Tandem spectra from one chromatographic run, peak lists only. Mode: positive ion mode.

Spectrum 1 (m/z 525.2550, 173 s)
408.229	24.73
407.226	100.00
364.203	4.07
363.198	12.46
217.125	4.20
129.073	4.51
117.073	3.68
105.074	3.73
91.054	3.93

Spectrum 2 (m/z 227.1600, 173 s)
227.162	7.03
195.111	3.27
137.108	10.56
136.103	100.00
135.096	70.70
121.078	6.51
94.069	13.42
91.058	8.93

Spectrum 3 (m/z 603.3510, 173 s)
603.347	29.10
585.337	6.08
513.289	3.64
511.279	11.32
450.294	3.02
422.246	7.90
408.206	6.92
382.282	4.79
382.239	9.72
381.229	29.69
380.224	100.00
378.253	9.99
343.200	3.24
330.173	12.42
290.174	4.48
289.166	4.30
288.161	33.94
287.149	3.37
286.177	4.41
270.152	3.73
209.103	3.40
207.118	3.64
205.098	11.36
204.103	13.40
183.122	4.21
131.091	3.06

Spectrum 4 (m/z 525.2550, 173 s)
408.228	19.45
407.224	100.00
363.200	10.50
217.125	3.10

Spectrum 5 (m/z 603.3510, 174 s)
586.341	3.44
585.345	7.26
512.289	3.69
511.288	11.91
467.308	4.80
422.236	5.71
382.236	20.19
381.227	13.20
380.225	100.00
378.246	7.53
330.166	3.40
289.165	8.78
288.162	26.17
286.182	6.20
266.154	3.25
204.104	20.53
172.109	6.20
132.043	3.48

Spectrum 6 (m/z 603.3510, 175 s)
603.351	18.02
588.359	3.07
512.293	5.73
511.298	3.51
473.056	3.03
424.252	9.08
422.236	3.21
421.248	4.26
383.232	3.03
382.244	27.47
381.232	13.89
380.227	100.00
378.247	3.81
377.164	3.76
369.156	7.84
347.191	3.39
330.172	11.74
322.174	5.63
315.186	5.55
298.194	4.77
291.124	5.23
290.180	5.87
288.162	21.00
286.182	3.58
266.159	5.82
209.094	5.55
204.104	11.65
159.105	3.63

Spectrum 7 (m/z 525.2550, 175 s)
409.235	4.72
408.227	21.46
407.226	100.00
363.197	13.18
217.124	7.11
105.073	3.28

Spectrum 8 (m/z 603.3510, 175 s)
603.350	12.37
587.351	6.02
586.334	3.27
543.357	4.93
512.282	6.38
511.284	7.95
424.246	3.56
422.239	13.84
382.310	4.72
382.237	52.44
381.225	17.65
380.226	100.00
352.194	3.01
330.169	7.68
314.141	3.79
310.187	6.10
296.170	4.36
288.159	34.20
275.197	3.53
205.083	3.48
204.103	7.11
186.092	5.24
167.090	3.48
136.118	4.98

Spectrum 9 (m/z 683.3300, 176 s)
683.327	100.00
642.391	0.93
623.710	0.62
608.300	0.93
595.269	0.60
594.276	0.93
593.264	3.13
566.203	0.56
497.246	0.75
491.308	0.76
438.239	0.55
415.241	0.53
412.884	1.38
337.832	0.71
304.092	0.55
261.091	0.64
241.004	0.84
225.154	0.51
210.154	1.07
156.089	0.51
140.111	0.64
139.127	0.53
134.093	0.55
130.054	0.67

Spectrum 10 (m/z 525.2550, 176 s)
493.359	3.19
409.238	3.88
408.231	26.78
407.225	100.00
363.204	14.37
243.109	4.24
241.087	5.61
217.121	3.10
213.090	4.46
166.083	3.29
131.090	9.03
117.077	3.87
103.058	4.10
91.060	3.81

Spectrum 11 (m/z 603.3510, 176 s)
603.348	20.42
585.344	13.32
513.305	3.07
511.287	13.43
495.272	3.46
493.265	4.42
471.276	5.44
425.263	5.76
424.248	7.51
407.254	3.59
397.210	3.01
383.250	14.09
382.243	48.90
381.227	29.59
380.269	3.54
380.226	100.00
378.241	7.17
332.201	3.20
331.184	3.97
318.144	4.29
290.177	4.47
288.161	12.81
284.173	3.07
270.157	3.20
204.101	7.87
171.106	4.29
126.887	3.01

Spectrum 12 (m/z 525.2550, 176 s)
409.239	3.31
408.227	14.81
407.224	100.00
363.191	11.58
217.119	3.60
155.087	3.89
131.091	4.40
117.072	3.46
106.079	3.13
91.057	5.90

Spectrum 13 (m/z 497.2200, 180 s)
497.223	100.00
394.179	7.26
368.168	5.01
354.247	6.57
307.121	7.09
288.204	6.92
271.161	13.83
242.146	4.84
239.131	5.36
226.115	4.84
209.092	7.26
173.108	9.33
164.073	5.36
163.045	5.88
148.000	6.57
131.059	6.92
121.068	17.98
116.055	13.66
107.090	16.76
106.072	6.22
105.074	40.28
98.066	4.84
93.079	5.36
91.059	10.02
90.065	4.67
89.062	17.80
79.058	7.09
77.043	5.01

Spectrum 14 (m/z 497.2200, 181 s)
497.219	100.00
407.925	2.29
392.182	2.15
342.228	3.11
331.169	2.37
302.196	3.03
298.194	2.22
290.131	3.40
287.144	3.70
250.159	3.40
248.077	2.51
247.927	2.07
243.172	2.96
243.126	3.77
235.116	2.15
202.125	2.15
194.095	2.07
186.986	2.59
156.083	2.44
151.126	2.59
136.040	2.07
125.091	2.37
121.061	2.15
119.086	2.15
117.096	2.15
107.052	4.36
105.070	2.15
93.066	3.18

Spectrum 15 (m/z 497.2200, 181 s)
497.220	100.00
439.241	1.93
337.250	2.31
331.173	3.25
322.039	1.87
287.151	1.87
266.076	2.12
236.109	2.56
227.122	2.31
189.127	1.93
187.106	4.87
182.093	2.00
174.099	2.06
163.147	1.93
156.160	3.49
154.066	3.31
133.109	1.93
121.067	3.43
110.081	1.93
106.082	2.19
105.074	6.56
98.061	2.00
96.082	2.81
94.071	2.31
87.047	2.19
86.101	1.81
79.060	4.06
70.068	2.00

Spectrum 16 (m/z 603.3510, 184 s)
603.348	16.28
587.347	3.86
586.339	7.16
542.343	4.77
512.280	6.74
511.285	3.44
422.228	11.16
417.659	3.37
383.244	6.81
382.231	18.12
381.229	27.32
380.227	100.00
355.931	5.19
353.255	5.05
336.184	4.21
330.176	8.23
328.155	3.93
288.163	17.05
284.131	3.65
282.184	9.97
266.149	3.44
211.119	3.37
205.108	7.65
204.107	16.49
172.074	3.44
136.114	5.62
132.048	3.65
109.053	4.63

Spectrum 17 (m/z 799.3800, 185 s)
799.376	100.00

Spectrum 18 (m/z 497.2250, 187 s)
497.227	100.00
461.270	2.30
453.197	2.30
343.129	2.51
339.207	2.10
320.204	2.58
302.147	2.17
295.107	5.38
293.156	1.89
290.014	1.89
270.249	3.00
251.161	1.89
243.145	2.10
229.129	2.10
215.112	1.89
210.149	3.28
187.155	1.95
187.113	5.65
182.097	2.17
169.105	2.23
167.090	3.28
154.065	11.45
149.033	3.21
145.106	2.17
121.081	2.72
108.078	1.95
107.083	1.95
96.080	1.89

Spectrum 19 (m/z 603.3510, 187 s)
603.356	25.95
586.340	10.44
585.340	5.33
511.276	10.57
493.279	3.18
423.244	4.16
422.226	4.36
382.242	7.32
381.231	22.01
380.277	3.15
380.224	100.00
330.172	7.79
294.154	3.18
289.172	3.24
288.160	39.97
286.181	3.76
230.079	7.17
205.111	4.30
204.104	11.38
136.116	3.52
94.068	3.04

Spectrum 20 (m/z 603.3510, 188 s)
603.357	16.77
585.333	4.58
512.297	4.14
511.287	13.43
431.260	4.41
382.241	6.99
382.185	3.29
381.231	15.84
380.227	100.00
378.248	6.88
347.196	3.12
330.173	3.14
288.163	21.37
204.105	8.74

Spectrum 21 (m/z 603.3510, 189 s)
603.354	10.66
585.340	4.63
511.291	10.68
493.280	6.72
422.232	4.47
381.229	13.39
380.225	100.00
378.243	3.79
331.184	3.85
330.178	4.54
288.165	26.81
204.104	13.17

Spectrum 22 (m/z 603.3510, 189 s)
603.344	17.65
585.338	9.00
511.288	14.14
467.301	4.00
434.192	5.91
415.174	3.13
382.232	11.92
381.232	29.37
380.226	100.00
378.245	5.57
330.166	3.26
312.160	4.70
288.164	24.28
204.207	3.09
204.103	9.48
182.126	3.35
179.102	4.31

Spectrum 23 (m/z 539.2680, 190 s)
423.257	3.05
422.240	20.21
421.243	100.00
403.238	3.27
377.244	4.40
377.209	10.68
328.167	6.94
241.096	3.49
213.096	7.02
172.121	3.31
170.106	3.66
117.074	3.22
95.089	4.18
91.059	5.40

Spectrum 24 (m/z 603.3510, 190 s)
603.344	15.11
585.334	10.68
561.378	4.20
541.355	3.52
521.525	3.39
511.278	11.47
470.255	3.08
455.279	3.02
422.237	6.85
382.235	11.83
381.230	11.41
380.225	100.00
378.245	8.51
377.238	3.08
353.202	3.45
330.173	9.13
288.164	44.04
287.185	3.02
286.178	7.98
204.104	11.91
164.107	6.41
124.042	4.26

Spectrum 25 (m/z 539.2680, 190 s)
423.248	4.71
422.238	15.58
421.243	100.00
403.225	5.20
377.215	8.71
284.269	4.67
261.145	3.23
241.085	7.99
231.143	12.46
141.017	5.68
131.087	5.53
93.073	4.28
91.056	8.47

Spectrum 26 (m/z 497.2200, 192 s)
497.227	41.72
452.268	28.96
437.192	78.32
379.273	22.99
356.174	32.35
352.197	23.84
301.162	22.99
267.132	23.84
265.163	54.49
256.135	22.99
252.182	22.99
210.151	33.20
209.117	42.58
202.112	22.99
198.125	24.69
188.150	29.81
179.087	22.99
178.079	23.84
173.099	55.32
161.130	22.99
147.067	34.91
145.036	33.20
142.162	22.13
139.098	48.54
135.083	100.00
123.043	39.16
122.101	74.07
104.058	22.13

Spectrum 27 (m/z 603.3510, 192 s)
586.350	6.85
513.346	7.08
513.310	7.30
511.274	11.72
498.486	7.52
471.281	9.95
389.310	8.18
383.245	19.46
381.227	25.12
380.225	100.00
378.241	7.74
301.847	7.52
299.176	7.30
289.166	21.45
288.161	43.58
284.169	7.30
284.142	7.96
246.099	10.17
204.106	25.44
191.136	16.81
144.092	8.18
136.115	7.96
131.095	7.52
128.072	7.30
121.062	10.84
119.093	10.61
92.060	6.63
91.056	9.73

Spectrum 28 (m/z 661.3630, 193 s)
661.364	100.00
501.317	0.91
419.230	0.56
331.178	0.74
243.131	0.79
170.098	0.55
156.077	0.91
155.071	0.51
111.046	0.58

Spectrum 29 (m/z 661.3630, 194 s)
661.365	100.00
435.225	0.50
419.230	0.68
347.173	0.51
287.154	0.66
243.121	1.06
200.105	0.54
155.073	0.86
142.064	0.54

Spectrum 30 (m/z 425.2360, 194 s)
425.240	100.00
343.254	7.89
331.166	9.21
323.049	24.44
314.219	8.08
313.184	16.72
300.178	16.54
279.995	7.52
276.130	8.65
260.140	9.02
259.100	45.12
243.234	6.77
233.121	14.48
220.000	18.98
217.122	9.96
205.081	15.04
196.123	6.39
178.111	6.58
177.120	18.42
163.084	15.60
150.062	6.20
135.083	22.56
131.092	9.59
125.000	6.20
119.100	6.77
98.097	6.20
97.068	8.65
81.071	6.39

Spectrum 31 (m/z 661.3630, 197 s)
661.364	100.00
463.260	0.52
435.227	1.21
419.227	0.81
331.177	0.80
199.098	0.54
186.093	0.95
170.091	0.61
155.071	0.58
111.041	0.73

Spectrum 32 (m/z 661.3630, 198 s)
661.365	100.00
501.326	0.61
501.287	0.96
464.255	0.87
436.966	0.56
435.233	0.84
359.201	0.58
347.181	0.89
317.204	0.85
287.142	0.59
264.097	0.89
230.119	0.51
214.127	0.56
213.115	0.54
200.106	1.01
186.089	0.50
156.079	0.51
155.070	1.04
142.057	0.66

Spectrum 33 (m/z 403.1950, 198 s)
403.194	9.97
388.165	8.53
342.159	6.11
332.181	4.29
328.142	6.57
324.155	8.81
315.136	6.85
314.132	10.30
311.160	5.55
299.148	9.60
298.140	4.94
288.161	14.27
287.160	58.84
286.158	6.62
274.145	8.72
273.138	11.53
272.138	44.85
261.140	13.84
260.136	58.98
259.126	100.00
258.118	10.02
245.111	11.42
244.101	7.78
243.098	4.33
235.129	10.25
232.109	4.33
208.118	5.87
105.073	4.66

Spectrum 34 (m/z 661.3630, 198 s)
661.361	100.00
642.461	0.92
625.009	0.55
574.668	1.85
571.302	0.55
501.302	0.87
435.229	1.56
419.217	3.16
392.194	0.92
391.427	0.84
391.197	1.10
331.164	1.88
289.214	1.10
282.123	0.84
268.193	0.66
227.134	0.89
215.090	1.47
212.242	1.26
201.158	1.17
199.107	0.80
186.087	0.96
183.101	0.59
171.053	1.06
170.089	0.73
156.078	1.78
155.072	0.84
127.037	0.84
110.083	0.60

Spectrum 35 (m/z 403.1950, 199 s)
403.201	16.14
389.165	5.32
388.194	6.05
388.168	10.96
342.173	5.55
328.184	14.75
324.156	11.68
314.140	24.56
300.119	6.00
298.134	5.98
288.162	12.31
287.159	54.05
286.153	18.73
274.141	8.53
273.141	21.13
272.135	50.44
261.144	12.79
260.177	7.51
260.136	58.79
259.128	100.00
258.116	9.13
247.118	5.16
246.117	9.69
244.100	14.66
234.131	6.05
232.126	6.00
231.097	5.79
220.114	6.43

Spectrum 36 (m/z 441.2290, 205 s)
441.231	100.00
348.828	3.81
347.824	6.33
344.162	4.08
330.832	2.86
298.162	3.81
273.074	5.29
258.165	3.03
243.162	4.77
243.115	8.59
225.096	2.43
216.118	2.34
195.110	2.51
188.115	2.86
170.098	5.64
163.071	2.43
159.088	2.60
156.088	5.12
154.129	2.34
141.061	2.43
127.046	4.34
120.994	2.51
119.966	7.37
111.048	4.42
102.094	2.60
98.036	3.21
91.055	4.68
84.085	11.80

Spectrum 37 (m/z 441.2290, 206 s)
441.231	100.00
358.114	4.16
347.825	22.52
337.157	15.03
311.300	7.03
304.155	3.73
291.120	4.16
280.302	7.03
268.279	6.46
252.177	3.73
249.026	7.60
247.097	12.19
224.115	3.59
218.131	3.59
215.125	4.16
211.147	7.89
182.096	6.74
165.981	5.74
164.067	7.60
159.083	5.02
158.062	4.30
152.103	5.74
142.061	9.75
138.023	5.02
123.057	7.32
119.083	4.30
117.061	8.61
77.041	3.59

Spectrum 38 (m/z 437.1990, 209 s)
437.197	100.00
395.208	6.02
359.088	12.51
323.229	7.87
305.295	7.18
303.123	9.73
301.190	10.42
294.934	6.95
290.794	5.79
276.120	6.26
267.210	5.79
254.189	11.11
234.141	7.64
215.014	6.48
212.248	6.95
197.146	6.26
179.117	6.26
174.091	6.48
173.079	14.36
155.058	7.64
153.066	6.02
151.076	6.26
149.135	7.64
145.100	7.64
144.089	8.57
142.097	6.02
105.038	6.02
96.086	6.95

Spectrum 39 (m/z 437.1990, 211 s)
437.200	100.00
399.297	5.87
398.281	5.24
351.211	8.59
351.124	5.03
350.160	6.70
325.211	5.87
303.120	15.71
288.172	8.59
280.130	5.45
242.100	7.33
240.235	8.59
223.098	6.29
213.115	5.03
211.053	5.87
201.075	5.87
200.153	5.87
185.076	4.82
182.107	5.03
172.088	5.66
148.111	5.45
146.104	6.29
141.126	7.54
133.105	14.04
113.076	5.87
107.080	5.24
105.077	4.82
95.087	4.82

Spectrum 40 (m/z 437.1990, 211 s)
437.202	100.00
380.828	6.17
378.104	4.78
342.047	4.98
322.242	7.17
303.133	4.98
275.001	4.78
257.115	5.37
242.105	5.18
236.129	5.58
210.149	4.98
206.109	4.98
202.118	6.37
187.107	5.18
180.150	5.18
177.077	7.76
173.110	5.97
163.093	7.76
145.103	6.17
143.091	4.78
122.106	4.78
121.101	10.75
113.078	5.37
105.042	13.13
100.923	12.34
94.066	5.37
91.052	4.78
79.061	4.58

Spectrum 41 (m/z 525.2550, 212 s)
425.803	3.06
408.231	14.12
407.226	100.00
279.152	4.29
243.147	3.78
241.169	4.51
241.089	13.93
229.149	3.06
217.123	8.95
182.117	3.13
173.151	4.08
171.087	6.26
155.094	5.02
145.037	3.71
131.090	6.37
128.065	4.15
109.063	6.55
105.075	9.46
91.057	5.09

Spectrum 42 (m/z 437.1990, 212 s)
437.197	100.00
418.263	6.77
392.191	6.34
303.128	37.57
286.253	7.43
274.128	6.12
269.135	6.55
266.128	6.77
262.100	6.12
243.133	6.12
242.967	6.34
238.121	6.12
213.107	13.10
210.156	7.21
206.989	10.92
201.107	6.12
196.120	7.64
185.099	6.12
181.107	9.83
181.051	6.77
175.102	7.21
167.079	6.77
150.068	7.64
150.032	8.30
145.088	13.54
145.074	6.34
144.084	8.30
91.060	6.12

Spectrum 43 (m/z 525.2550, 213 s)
482.177	3.31
408.226	42.82
407.780	13.61
407.224	100.00
331.185	5.09
329.174	3.11
241.090	4.89
222.105	4.56
218.127	3.57
217.116	6.09
166.089	3.63
155.089	3.44
154.083	3.90
151.118	3.37
134.094	4.23
133.068	4.50
131.093	3.04
130.077	4.03
129.076	3.50
107.090	4.82
81.073	4.96

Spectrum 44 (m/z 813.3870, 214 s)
813.391	100.00
739.380	0.66
699.421	0.57
687.120	0.62
683.331	0.71
675.578	1.16
669.292	0.57
667.268	0.57
640.153	0.62
621.401	1.99
582.706	0.66
505.180	1.47
489.289	1.45
462.934	0.62
453.176	1.45
439.307	0.57
383.189	0.76
290.986	0.62
281.173	0.59
253.192	1.45
251.152	0.59
231.255	0.64
195.111	1.23
146.101	0.55
138.117	2.14
135.081	0.59
133.066	0.57
123.118	0.76

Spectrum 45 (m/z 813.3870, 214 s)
813.390	100.00
707.393	1.05
686.345	1.52
676.605	0.72
667.273	0.80
646.277	1.00
632.197	0.66
624.450	0.83
605.265	1.25
601.970	0.97
595.232	0.83
592.610	1.22
554.441	0.69
497.201	0.69
485.241	0.75
443.083	0.69
414.310	0.69
401.164	0.94
387.236	0.80
324.132	0.97
238.084	0.97
209.163	0.69
209.122	1.22
191.112	0.66
191.080	0.75
147.089	0.83
140.115	0.66
135.088	1.36

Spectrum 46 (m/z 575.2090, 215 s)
575.204	100.00
556.398	23.80
540.234	5.46
539.237	41.92
493.384	6.77
444.233	6.55
382.098	7.64
371.216	6.33
319.230	5.68
301.051	6.55
298.081	8.95
289.115	6.33
267.027	5.46
229.146	8.73
219.126	7.21
201.119	5.46
167.053	6.33
158.102	9.17
136.066	11.79
135.086	10.26
133.065	5.90
129.069	12.88
125.071	10.48
123.085	7.42
117.052	8.51
105.072	5.90
103.053	5.90
93.029	6.11

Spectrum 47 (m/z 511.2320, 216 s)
511.238	8.07
436.092	4.03
408.228	21.26
407.225	100.00
404.837	4.96
308.204	3.28
301.102	3.11
265.258	4.12
249.117	3.87
241.080	13.11
217.125	6.47
215.129	3.61
201.105	4.45
180.164	3.19
167.087	5.21
151.113	5.63
146.118	5.38
142.078	3.78
133.106	3.03
133.096	3.19
130.077	3.45
129.071	4.79
128.065	6.38
105.067	3.45
95.088	3.45
95.054	4.54
79.057	6.72

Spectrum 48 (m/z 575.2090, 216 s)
575.205	100.00
570.121	11.08
540.530	10.33
540.234	16.13
540.046	8.31
539.229	62.45
517.112	9.32
460.299	8.81
444.400	7.06
423.172	6.80
397.273	6.55
396.321	17.13
370.183	9.57
367.152	8.81
302.109	14.11
265.063	7.31
230.097	6.55
213.133	8.81
210.110	6.55
208.968	8.56
194.106	8.56
185.106	15.11
184.090	8.56
182.130	7.81
172.122	6.80
159.088	6.80
145.066	7.81
126.061	6.80

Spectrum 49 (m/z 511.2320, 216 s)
466.388	4.25
409.247	6.60
408.233	10.30
408.202	3.68
407.227	100.00
392.794	4.14
379.239	4.70
333.073	3.36
325.176	5.15
241.092	28.42
218.956	3.81
217.122	25.98
204.100	22.16
171.143	4.36
166.086	4.36
163.039	4.25
155.088	10.63
145.097	5.60
143.095	6.16
133.068	7.05
131.053	6.16
128.071	7.39
117.069	7.61
110.027	4.25
109.108	10.86
109.067	3.58
107.053	3.58
91.055	7.05

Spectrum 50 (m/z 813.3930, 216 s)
813.389	100.00
741.668	0.52
723.317	0.60
686.851	2.14
683.608	1.43
607.176	0.98
585.372	0.54
583.383	0.52
548.754	0.56
531.168	0.54
511.230	0.58
472.517	1.27
447.198	0.56
399.286	0.56
367.151	0.58
334.206	0.60
325.139	0.52
241.950	0.54
211.112	0.71
161.106	0.56
123.096	0.56

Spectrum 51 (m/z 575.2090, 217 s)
575.211	100.00
541.243	5.44
540.242	9.71
540.218	6.99
539.237	71.04
534.468	6.02
494.344	6.02
476.284	11.85
476.196	5.05
441.063	5.05
440.112	11.07
360.236	5.63
274.079	4.86
268.133	7.18
256.927	4.86
255.111	5.44
252.204	6.79
247.064	9.52
211.098	4.86
211.020	9.71
206.128	5.05
206.087	18.05
194.057	7.96
174.095	10.49
173.098	10.68
157.067	9.71
136.062	5.63
119.092	8.54

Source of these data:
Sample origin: Bacillus velezensis
Instrument: Xevo G2 Q-Tof
Preparation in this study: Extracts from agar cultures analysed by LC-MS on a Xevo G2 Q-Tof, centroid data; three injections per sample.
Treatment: monoculture (no co-culture partner)
Medium: LB
Data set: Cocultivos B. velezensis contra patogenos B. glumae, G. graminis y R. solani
